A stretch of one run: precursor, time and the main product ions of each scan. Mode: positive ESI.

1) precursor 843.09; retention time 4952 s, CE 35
811.6454 88, 756.9188 20, 659.0034 39, 614.8176 61, 465.1249 58
387.2884 100

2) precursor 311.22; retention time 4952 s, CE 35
293.1584 100, 275.3053 8, 267.1926 3, 253.1917 8, 237.1412 3
225.1810 3, 211.1265 6, 195.1555 3, 184.9081 2, 140.8801 2

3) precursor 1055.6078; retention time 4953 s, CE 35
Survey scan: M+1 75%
818.8021 62, 421.4914 100

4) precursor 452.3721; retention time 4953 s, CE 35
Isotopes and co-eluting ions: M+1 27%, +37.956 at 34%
435.3266 53, 417.4638 49, 405.9546 58, 393.1504 100, 387.2753 39
378.9385 38, 348.1715 33, 335.2848 22, 318.0725 41, 199.2509 32

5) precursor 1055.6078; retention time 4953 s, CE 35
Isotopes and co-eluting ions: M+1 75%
900.7224 20, 605.5073 100, 302.3826 33

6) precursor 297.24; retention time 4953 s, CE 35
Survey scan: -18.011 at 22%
281.2991 2, 279.1672 100, 261.1640 4, 243.3033 2, 239.1670 7
221.1704 2, 210.8761 2, 203.0959 2, 197.0604 5, 183.0685 2

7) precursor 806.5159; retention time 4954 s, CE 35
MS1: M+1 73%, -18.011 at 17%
788.4147 100, 787.7426 20, 770.3749 85, 752.1845 34, 709.3730 32
670.5020 47, 648.2999 17, 630.3975 43, 629.4764 13, 627.3516 13

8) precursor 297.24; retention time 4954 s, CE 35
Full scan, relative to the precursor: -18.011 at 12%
279.3142 100, 261.2856 6, 253.2859 2, 239.1330 2, 205.2316 3
197.1429 7, 185.1082 4, 183.0952 2, 181.1741 2, 131.1608 2

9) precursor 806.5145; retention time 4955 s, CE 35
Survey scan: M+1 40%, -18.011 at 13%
788.3598 100, 770.4144 76, 752.5134 24, 734.8702 7, 709.4193 12
670.6148 33, 648.4146 23, 630.6292 40, 629.5610 14, 611.9456 12

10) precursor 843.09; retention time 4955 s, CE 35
824.2297 100, 763.2480 69, 687.7449 31, 590.2197 100, 513.5834 16
512.3284 67, 474.1552 98

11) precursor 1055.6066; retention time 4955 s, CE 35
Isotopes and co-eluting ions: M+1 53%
939.7405 17, 909.1069 100, 714.0970 81, 529.3754 49

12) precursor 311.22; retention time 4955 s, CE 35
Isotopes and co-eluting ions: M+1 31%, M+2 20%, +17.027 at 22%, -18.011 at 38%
293.1652 100, 275.1998 15, 269.2512 3, 253.2237 6, 211.0456 7
206.2217 4, 195.1582 6, 190.8888 4, 181.1067 6, 125.0539 6

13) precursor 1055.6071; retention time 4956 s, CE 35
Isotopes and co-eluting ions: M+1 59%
404.7312 68, 319.4853 100, 307.4032 29

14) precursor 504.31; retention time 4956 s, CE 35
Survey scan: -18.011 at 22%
487.3044 2, 486.1852 18, 485.2855 2, 467.6606 2, 466.2113 4
384.1293 6, 369.4565 8, 363.3398 100, 209.8770 6

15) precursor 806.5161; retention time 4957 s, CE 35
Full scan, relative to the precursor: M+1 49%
797.0623 26, 788.5894 100, 770.3599 51, 752.6521 93, 734.3401 26
648.7521 26, 630.5880 40, 629.8148 30, 612.6158 20, 587.1530 26

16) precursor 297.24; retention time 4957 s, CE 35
279.2094 100, 261.1467 6, 241.3036 2, 239.2248 12, 237.2349 6
221.0697 3, 219.0840 2, 197.0016 8, 170.9672 2, 153.1646 2

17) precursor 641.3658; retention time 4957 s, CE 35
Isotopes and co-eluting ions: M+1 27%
623.6412 48, 618.1443 38, 606.0488 100, 583.6027 54, 528.0745 64
429.8621 53, 389.8062 70, 359.9261 39, 309.1110 32, 291.3032 31

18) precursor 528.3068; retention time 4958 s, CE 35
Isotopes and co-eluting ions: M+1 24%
510.2844 100, 485.4195 2, 467.3448 6, 387.4049 51, 356.4011 1
313.3347 5

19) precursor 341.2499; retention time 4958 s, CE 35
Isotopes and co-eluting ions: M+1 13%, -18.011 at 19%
323.2755 100, 305.3580 3, 247.1518 4, 231.1294 2, 202.9359 2
189.0701 2, 161.1282 2, 135.0735 2, 121.0221 1, 108.9773 1

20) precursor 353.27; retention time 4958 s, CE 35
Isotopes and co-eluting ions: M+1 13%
335.2556 100, 322.3574 4, 317.2935 7, 263.2954 9, 261.2701 100
243.2487 40, 205.1472 4, 193.2115 4, 163.1543 4, 148.9066 3

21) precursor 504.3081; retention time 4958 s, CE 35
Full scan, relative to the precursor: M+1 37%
486.3189 15, 461.4757 2, 450.9696 1, 443.4157 1, 384.3452 2
369.1353 4, 367.2592 4, 363.3932 100, 289.1546 3, 270.2073 1

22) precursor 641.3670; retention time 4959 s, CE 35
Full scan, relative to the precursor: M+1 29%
622.8217 32, 565.5655 51, 528.3856 100, 471.3774 89, 406.9005 48
372.3476 37

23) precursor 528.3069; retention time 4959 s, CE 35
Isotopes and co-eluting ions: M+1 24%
510.2316 100, 485.5114 1, 467.2765 8, 387.4167 54, 356.3256 2
295.2842 2

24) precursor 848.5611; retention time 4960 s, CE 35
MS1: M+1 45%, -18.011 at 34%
830.6580 100, 812.8388 44, 802.2477 6, 794.4943 10, 788.9274 13
768.2592 5, 730.3648 14, 712.5500 33, 608.2504 12, 588.7050 14

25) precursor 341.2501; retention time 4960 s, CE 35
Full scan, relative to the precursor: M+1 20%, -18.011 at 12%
323.2851 100, 305.2932 2, 245.1985 2, 216.9628 4, 191.0468 2
175.0459 2, 164.9433 1, 160.9603 2, 134.9314 1, 120.9352 1

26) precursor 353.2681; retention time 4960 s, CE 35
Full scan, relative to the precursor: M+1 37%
335.3307 99, 317.3705 8, 297.2913 5, 279.2290 4, 261.2769 100
243.2820 44, 233.1886 4, 177.1846 6, 173.1228 5, 137.1049 4

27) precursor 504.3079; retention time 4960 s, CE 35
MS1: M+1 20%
486.2552 8, 477.1970 2, 468.1369 5, 396.2935 1, 369.4398 7
363.3027 100

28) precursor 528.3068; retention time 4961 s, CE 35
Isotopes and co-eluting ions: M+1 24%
510.2314 100, 485.2542 3, 467.3067 6, 387.3290 59, 356.3969 3
313.2686 6, 295.2771 2, 155.0178 1

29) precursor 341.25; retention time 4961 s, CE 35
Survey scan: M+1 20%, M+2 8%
323.3024 100, 247.2727 6, 244.9371 3, 217.1734 3, 210.9782 3
188.9596 3, 187.0346 2, 157.0203 2, 134.9772 3, 120.8673 2

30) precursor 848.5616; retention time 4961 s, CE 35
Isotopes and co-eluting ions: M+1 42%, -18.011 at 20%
831.4916 21, 830.3980 100, 780.5607 33, 553.2854 11, 285.0311 13

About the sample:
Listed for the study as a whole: food metagenome, blank sample
Mass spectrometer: LTQ-FT (Thermo Fisher Scientific)
Sample: organism: food metagenome; food: Pork hum
Title: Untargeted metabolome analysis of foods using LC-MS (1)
